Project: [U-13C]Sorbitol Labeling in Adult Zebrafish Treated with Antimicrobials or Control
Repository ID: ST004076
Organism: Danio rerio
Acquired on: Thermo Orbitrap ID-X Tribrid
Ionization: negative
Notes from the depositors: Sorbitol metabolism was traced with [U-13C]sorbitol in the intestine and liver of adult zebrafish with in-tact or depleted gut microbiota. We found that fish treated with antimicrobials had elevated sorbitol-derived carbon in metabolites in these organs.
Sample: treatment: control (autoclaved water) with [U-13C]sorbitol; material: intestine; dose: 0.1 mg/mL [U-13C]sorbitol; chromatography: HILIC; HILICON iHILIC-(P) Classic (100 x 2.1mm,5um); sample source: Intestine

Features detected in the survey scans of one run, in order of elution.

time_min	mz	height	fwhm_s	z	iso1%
7.44	142.998	8.2e3	15	-	-
7.44	177.040	5.2e3	14	-	-
7.44	329.152	4.9e3	8	1	23
7.45	149.046	7.2e4	8	1	3
7.45	99.009	6.9e3	10	-	-
7.45	117.020	4.6e3	7	-	-
7.46	174.956	1.7e4	42	-	-
7.47	125.900	6.3e4	19	-	-
7.47	92.928	6.0e4	8	-	-
7.48	83.025	4.5e3	7	-	-
7.49	161.046	1.6e4	2	-	-
7.51	116.004	6.3e3	24	-	-
7.51	78.959	3.9e3	22	-	-
7.52	118.001	4.7e3	13	-	-
7.53	174.012	7.5e3	11	-	-
7.53	186.088	6.0e3	9	-	-
7.53	424.146	5.1e3	12	-	-
7.54	92.928	7.2e4	19	-	-
7.54	94.925	4.2e4	16	-	-
7.54	70.946	8.2e3	10	-	-
7.54	116.004	5.7e3	8	-	-
7.54	72.943	5.3e3	14	-	-
7.55	123.902	1.1e5	3	-	-
7.55	116.972	7.7e3	26	-	-
7.55	99.009	5.2e3	3	-	-
7.55	75.009	5.0e3	4	-	-
7.56	237.088	9.0e3	9	-	-
7.56	246.057	4.0e3	21	-	-
7.56	144.870	3.9e3	14	-	-
7.57	217.035	8.1e3	23	-	-
7.57	192.958	4.0e3	14	-	-
7.58	237.090	5.1e3	10	1	21
7.58	99.009	5.0e3	3	-	-
7.59	215.027	1.2e4	8	-	-
7.59	187.061	5.6e3	11	-	-
7.60	173.093	2.2e4	7	-	-
7.60	338.098	3.9e3	4	-	-
7.61	167.013	2.8e4	6	-	-
7.61	311.100	6.2e3	11	-	-
7.61	292.072	4.2e3	10	-	-
7.61	338.122	3.9e3	8	-	-
7.61	179.060	3.8e3	10	-	-
7.63	180.059	1.6e4	7	1	14
7.63	217.024	5.2e3	16	-	-
7.64	316.117	5.1e3	11	-	-
7.64	218.042	4.2e3	12	-	-
7.65	239.078	1.4e5	9	-	-
7.65	310.097	9.3e4	9	-	-
7.65	143.035	5.3e4	10	1	2
7.66	101.025	7.7e4	7	1	1
7.66	149.047	4.5e3	4	-	-
7.67	161.046	6.5e4	10	1	3
7.67	113.025	4.8e4	8	1	3
7.67	215.027	1.4e4	5	-	-
7.67	99.009	4.4e3	5	-	-
7.68	71.014	2.2e4	9	-	-
7.68	171.832	3.9e3	3	-	-
7.69	215.042	4.9e3	7	-	-
7.70	217.038	6.6e3	5	-	-
7.71	160.842	7.8e3	28	-	-
7.71	179.061	4.5e3	6	-	-
7.72	98.967	1.6e4	11	-	-
7.72	215.040	1.3e4	5	-	-
7.72	130.957	8.2e3	25	-	-
7.72	179.061	3.9e3	5	-	-
7.73	96.970	9.7e4	30	-	-
7.73	136.892	3.8e4	8	-	-
7.73	195.811	1.5e4	7	-	-
7.73	161.057	1.3e4	6	-	-
7.73	208.986	1.0e4	31	-	-
7.73	169.835	9.2e3	5	-	-
7.73	401.105	8.5e3	16	-	-
7.73	135.895	6.6e3	10	-	-
7.73	459.139	5.5e3	7	-	-
7.73	145.014	4.6e3	15	-	-
7.74	197.808	2.0e4	7	-	-
7.74	132.030	1.1e4	6	-	-
7.74	167.836	8.8e3	10	-	-
7.74	199.805	8.2e3	7	-	-
7.74	162.839	7.4e3	27	-	-
7.74	227.999	6.6e3	10	1	18
7.74	226.012	4.8e3	9	-	-
7.74	329.152	4.3e3	7	1	24
7.74	199.806	4.0e3	8	-	-
7.75	87.009	9.6e3	16	-	-
7.75	118.051	8.8e3	5	-	-
7.75	191.019	6.8e3	10	-	-
7.75	292.086	5.5e3	11	-	-
7.75	218.035	5.1e3	5	-	-
7.76	174.957	2.3e4	24	-	-
7.76	129.019	1.4e4	9	-	-
7.76	80.965	4.9e3	8	-	-
7.77	120.038	2.0e4	10	-	-
7.77	134.865	1.6e4	7	-	-
7.77	169.834	7.1e3	8	-	-
7.78	156.991	1.2e4	14	-	-
7.78	127.897	9.8e3	15	-	-
7.78	195.812	6.7e3	8	-	-
7.78	116.935	4.2e3	13	-	-
7.79	162.982	2.8e4	30	-	-
7.79	205.083	9.6e3	7	-	-
7.79	99.009	6.0e3	10	-	-
7.80	123.902	1.3e5	19	-	-
7.80	68.996	2.3e4	5	-	-
7.80	119.947	1.2e4	5	-	-
7.80	134.866	1.2e4	5	-	-
7.80	194.032	5.1e3	8	-	-
7.81	146.966	4.2e4	5	-	-
7.81	174.040	5.2e3	7	-	-
7.81	89.026	4.1e3	13	-	-
7.82	123.902	1.3e5	3	-	-
7.82	125.900	7.1e4	5	-	-
7.82	103.040	2.8e4	10	-	-
7.82	168.078	2.3e4	7	1	5
7.82	114.936	2.2e4	11	-	-
7.82	254.015	2.1e4	6	1	6
7.82	141.020	1.3e4	9	-	-
7.85	168.036	4.4e3	8	-	-
7.85	188.021	4.2e3	4	-	-
7.85	248.975	4.1e3	13	-	-
7.86	166.039	1.9e4	8	-	-
7.86	297.108	1.2e4	8	1	10
7.86	120.039	7.8e3	4	1	16
7.86	131.059	6.3e3	2	-	-
7.87	166.040	7.4e3	7	-	-
7.89	130.053	3.0e4	3	1	4
7.89	226.998	7.6e3	5	-	-
7.90	90.045	6.0e3	2	-	-
7.91	131.066	1.3e5	3	-	-
7.91	130.087	8.8e3	4	-	-
7.93	182.990	1.1e4	6	-	-
7.94	131.066	1.5e5	4	-	-
7.94	262.135	5.2e3	8	-	-
7.95	261.133	1.5e5	7	1	2
7.95	112.052	3.8e4	11	-	-
7.95	392.202	3.0e4	7	1	11
7.96	243.099	7.9e3	10	1	13
7.96	523.272	3.9e3	5	-	-
7.97	283.114	1.1e4	13	1	13
7.97	94.981	6.3e3	13	-	-
7.98	117.020	2.0e4	10	-	-
7.98	212.065	1.5e4	14	-	-
7.98	132.066	5.9e3	5	-	-
7.99	165.041	2.9e4	8	1	3
7.99	162.984	6.9e3	13	-	-
8.00	73.030	5.5e3	7	-	-
8.02	165.042	1.2e4	5	1	9
8.03	89.044	1.4e5	6	-	-
8.04	89.025	1.1e5	4	-	-
8.05	118.051	1.3e5	4	-	-
8.05	174.958	6.1e3	15	-	-
8.05	119.037	5.3e3	5	-	-
8.05	120.038	4.6e3	5	-	-
8.05	96.970	4.2e3	11	-	-
8.06	101.025	5.0e3	13	-	-
8.07	120.039	6.3e3	3	-	-
8.07	75.009	6.0e3	3	-	-
8.07	157.125	4.8e3	19	-	-
8.08	147.031	5.6e3	22	-	-
8.08	170.043	4.7e3	8	-	-
8.10	387.166	1.0e4	7	-	-
8.10	185.012	7.0e3	6	-	-
8.10	128.035	5.8e3	22	-	-
8.10	270.104	4.3e3	4	-	-
8.10	127.015	4.2e3	31	-	-
8.10	83.025	3.9e3	4	-	-
8.11	147.030	1.6e4	22	-	-
8.11	75.009	1.3e4	18	-	-
8.13	89.025	1.1e5	2	-	-
8.13	99.009	8.5e3	3	-	-
8.14	74.025	1.0e5	2	-	-
8.14	164.038	7.3e3	7	-	-
8.14	185.013	6.6e3	8	-	-
8.15	254.017	8.4e3	8	-	-
8.15	266.054	7.3e3	3	-	-
8.16	242.080	7.0e4	7	1	4
8.16	375.154	1.2e4	7	1	19
8.16	292.072	7.0e3	8	-	-
8.17	74.025	1.3e5	7	-	-
8.18	319.091	4.7e3	10	-	-
8.19	200.054	6.1e3	11	-	-
8.19	316.126	4.4e3	4	-	-
8.20	99.009	5.3e4	4	-	-
8.20	203.051	9.1e3	4	-	-
8.20	203.049	5.5e3	6	-	-
8.20	455.098	4.1e3	10	1	21
8.22	89.025	1.2e5	2	-	-
8.23	145.014	6.3e3	9	-	-
8.23	258.182	4.7e3	12	-	-
8.24	123.902	1.1e5	4	-	-
8.25	141.020	1.1e4	10	-	-
8.25	87.009	8.2e3	10	-	-
8.25	155.035	4.7e3	11	-	-
8.26	89.025	1.2e5	4	1	1
8.26	141.020	6.4e3	8	-	-
8.26	127.040	3.9e3	13	-	-
8.27	171.030	3.7e4	7	-	-
8.27	254.015	1.5e4	18	-	-
8.27	288.033	9.2e3	5	1	8
8.27	407.120	6.6e3	7	1	16
8.28	174.957	2.9e4	15	-	-
8.28	146.966	1.2e4	14	-	-
8.28	185.045	6.8e3	8	-	-
8.28	147.946	6.8e3	18	-	-
8.28	270.102	6.1e3	19	-	-
8.28	134.894	6.1e3	12	-	-
8.28	395.083	5.3e3	9	1	16
8.28	285.059	4.9e3	5	-	-
8.28	201.025	4.6e3	20	-	-
8.28	85.029	4.2e3	7	-	-
8.28	429.101	4.0e3	5	-	-
8.28	145.050	4.0e3	19	-	-
8.29	123.902	1.2e5	7	-	-
8.29	182.989	6.6e4	17	1	2
8.29	125.900	5.3e4	6	1	3
8.29	167.021	3.2e4	6	-	-
8.29	217.003	2.9e4	19	-	-
8.29	130.087	2.2e4	21	-	-
8.29	114.936	2.2e4	15	-	-
8.29	94.981	2.0e4	10	-	-
8.29	68.996	1.7e4	19	-	-
8.29	243.009	5.3e3	19	-	-
8.29	248.975	4.5e3	4	-	-
8.29	108.012	4.0e3	6	-	-
8.30	155.002	1.5e5	7	1	1
8.30	99.009	1.1e5	8	1	2
8.30	266.052	8.8e4	7	1	4
8.30	73.030	1.8e4	16	-	-
8.30	156.991	1.2e4	19	-	-
8.30	116.934	7.0e3	17	-	-
8.30	280.031	4.3e3	7	-	-
8.30	317.049	4.2e3	8	-	-
8.31	415.106	1.1e4	8	-	-
8.31	129.019	7.9e3	14	-	-
8.31	350.052	4.3e3	4	-	-
8.32	185.009	8.1e3	7	-	-
8.32	232.046	4.3e3	8	1	15
8.33	248.042	1.1e5	8	1	4
8.33	79.957	8.0e4	2	-	-
8.33	154.018	1.8e4	6	-	-
8.33	125.006	7.8e3	6	-	-
8.33	185.010	4.4e3	5	-	-
8.34	171.031	9.1e3	4	-	-
8.34	127.897	8.6e3	21	-	-
8.34	328.071	8.5e3	6	1	14
8.34	156.992	5.1e3	4	-	-
8.35	162.984	6.6e3	7	-	-
8.35	383.114	4.0e3	7	-	-
8.36	114.937	4.6e3	10	-	-
8.36	174.958	4.1e3	9	-	-
8.37	125.900	2.4e4	2	-	-
8.38	123.982	4.6e3	2	-	-
8.40	124.034	4.1e3	4	-	-
8.41	124.051	1.1e4	3	-	-
8.41	206.012	6.4e3	22	-	-
8.42	250.021	1.4e4	3	-	-
8.43	125.007	9.3e4	4	-	-
8.44	249.029	2.0e4	4	-	-
8.44	280.086	1.4e4	17	-	-
8.44	500.055	1.2e4	6	-	-
8.44	173.424	6.7e3	5	-	-
8.44	749.082	5.7e3	5	-	-
8.45	106.981	9.4e3	4	-	-
8.46	624.067	2.1e4	6	1	17
8.46	203.058	1.8e4	3	-	-
8.46	150.023	1.6e4	9	-	-
8.46	118.051	5.5e3	5	-	-
8.46	80.965	5.3e3	5	-	-
8.46	128.008	4.9e3	7	-	-
8.46	374.038	1.0e4	6	-	-
8.46	99.009	7.4e3	8	-	-
8.47	81.954	5.8e3	3	-	-
8.48	271.004	2.1e4	13	-	-
8.48	501.048	2.0e4	6	-	-
8.48	250.021	1.6e4	6	-	-
8.48	122.073	3.9e3	13	-	-
8.49	248.043	2.8e4	6	-	-
8.49	150.024	1.6e4	5	-	-
8.49	126.006	1.3e4	11	-	-
8.49	106.981	6.7e3	2	-	-
8.49	179.056	4.5e3	3	-	-
8.50	131.035	4.0e4	9	-	-
8.50	251.029	7.8e3	7	-	-
8.50	245.046	6.6e3	9	-	-
8.51	206.010	1.3e4	23	-	-
8.51	173.424	5.3e3	9	-	-
8.52	81.953	8.6e3	9	-	-
8.53	124.012	3.4e4	7	-	-
8.53	89.025	1.8e4	6	-	-
8.53	166.062	5.7e3	11	-	-
8.53	106.981	5.6e3	10	-	-
8.55	245.043	9.8e3	12	-	-
8.56	250.028	1.0e4	2	-	-
8.57	122.073	5.0e3	9	-	-
8.58	126.011	3.6e4	7	-	-
8.58	154.064	5.3e3	3	-	-
8.60	255.235	5.9e3	4	-	-
8.61	89.025	7.6e4	4	-	-
8.61	102.057	6.9e3	2	-	-
8.61	147.031	3.9e3	13	-	-
8.63	125.007	2.0e4	2	-	-
8.65	102.056	1.1e4	7	1	7
8.65	141.019	7.8e3	4	-	-
8.65	156.992	3.9e3	8	-	-
8.66	119.976	1.8e4	10	-	-
8.66	124.991	7.4e3	11	-	-
8.68	173.095	5.5e3	2	-	-
8.68	99.009	4.3e3	16	-	-
8.69	122.976	6.5e3	13	-	-
8.70	88.040	1.6e4	15	-	-
8.72	89.025	1.3e5	4	-	-
8.73	226.998	8.6e3	7	-	-
8.74	195.051	1.2e5	7	1	4
8.74	327.087	5.0e3	8	1	22
8.74	106.042	4.6e3	8	-	-
8.75	132.868	1.1e4	24	-	-
8.75	191.067	5.2e3	10	-	-
8.75	112.052	4.6e3	16	-	-
8.77	118.993	5.3e3	7	-	-
8.77	208.985	4.6e3	9	-	-
8.77	115.041	4.3e3	5	-	-
8.78	127.052	9.8e4	2	-	-
8.78	120.038	1.4e4	7	-	-
8.78	131.083	7.7e3	8	-	-
8.78	365.136	5.6e3	9	1	22
8.78	292.058	4.6e3	8	-	-
8.79	74.025	5.1e4	2	-	-
8.82	116.072	8.1e4	10	-	-
8.82	128.035	4.3e4	8	1	3
8.82	347.103	1.7e4	11	-	-
8.82	466.124	5.0e3	9	1	27
8.83	127.052	1.4e5	5	1	2
8.83	154.062	1.1e5	27	-	-
8.83	313.113	7.5e3	7	-	-
8.84	487.179	1.2e4	7	-	-
8.85	291.131	7.0e3	8	1	15
8.85	208.057	4.1e3	10	-	-
8.85	87.009	4.1e3	2	-	-
8.86	134.866	6.0e3	21	-	-
8.87	401.131	5.8e4	13	1	12
8.87	341.109	5.6e4	15	-	-
8.87	161.046	2.7e4	15	-	-
8.88	123.902	1.2e5	3	-	-
8.88	227.065	9.2e3	12	-	-
8.88	109.041	5.7e3	22	-	-
8.88	131.038	4.2e3	10	-	-
8.89	156.028	4.7e3	8	-	-
8.90	239.115	6.8e4	7	1	4
8.90	165.040	2.2e4	8	1	5
8.90	404.105	1.9e4	13	-	-
8.90	87.045	1.3e4	9	-	-
8.90	377.086	7.7e3	14	-	-
8.90	112.052	4.1e3	6	-	-
8.90	195.052	4.0e3	5	-	-
8.91	89.025	1.3e5	3	-	-
8.91	143.035	7.0e3	31	-	-
8.92	134.895	4.1e3	24	-	-
8.93	120.038	1.6e4	5	-	-
8.94	146.046	5.5e4	8	1	4
8.94	87.009	1.3e4	4	-	-
8.94	236.004	5.6e3	24	-	-
8.98	89.024	1.3e5	4	-	-
8.98	74.025	9.9e4	4	-	-
8.98	254.016	7.7e4	11	1	4
8.98	94.981	3.2e4	7	-	-
8.98	156.991	2.1e4	12	-	-
8.98	226.996	1.6e4	15	-	-
8.99	155.002	1.4e5	3	1	1
8.99	182.989	9.0e4	32	-	-
8.99	125.900	7.9e4	22	-	-
8.99	146.966	2.1e4	9	-	-
8.99	106.041	6.2e3	26	-	-
9.00	130.087	2.7e4	36	-	-
9.00	242.051	5.6e3	6	-	-
9.00	228.993	4.8e3	12	-	-
9.00	99.009	4.4e3	15	-	-
9.00	236.006	3.9e3	12	-	-
9.01	155.002	1.5e5	57	-	-
9.01	320.092	1.2e4	8	-	-
9.01	132.066	8.7e3	8	-	-
9.01	111.020	4.8e3	18	-	-
9.02	89.024	1.3e5	5	-	-
9.02	179.056	1.5e4	11	1	7
9.03	113.036	1.0e4	4	-	-
9.03	99.020	4.4e3	8	-	-
9.05	239.077	3.8e4	7	1	6
9.05	157.123	1.6e4	30	-	-
9.07	124.008	6.8e4	6	-	-
9.08	114.936	6.0e4	22	-	-
9.08	116.934	1.5e4	27	-	-
9.09	114.020	1.2e4	8	-	-
9.10	113.036	5.6e4	5	-	-
9.10	200.050	3.4e4	8	1	4
9.10	174.077	4.6e3	10	-	-
9.11	175.019	6.7e3	2	-	-
9.11	214.048	5.4e3	8	-	-
9.12	89.025	1.0e5	4	-	-
9.12	141.019	1.1e4	12	-	-
9.12	175.033	8.8e3	4	-	-
9.13	104.035	7.4e4	2	-	-
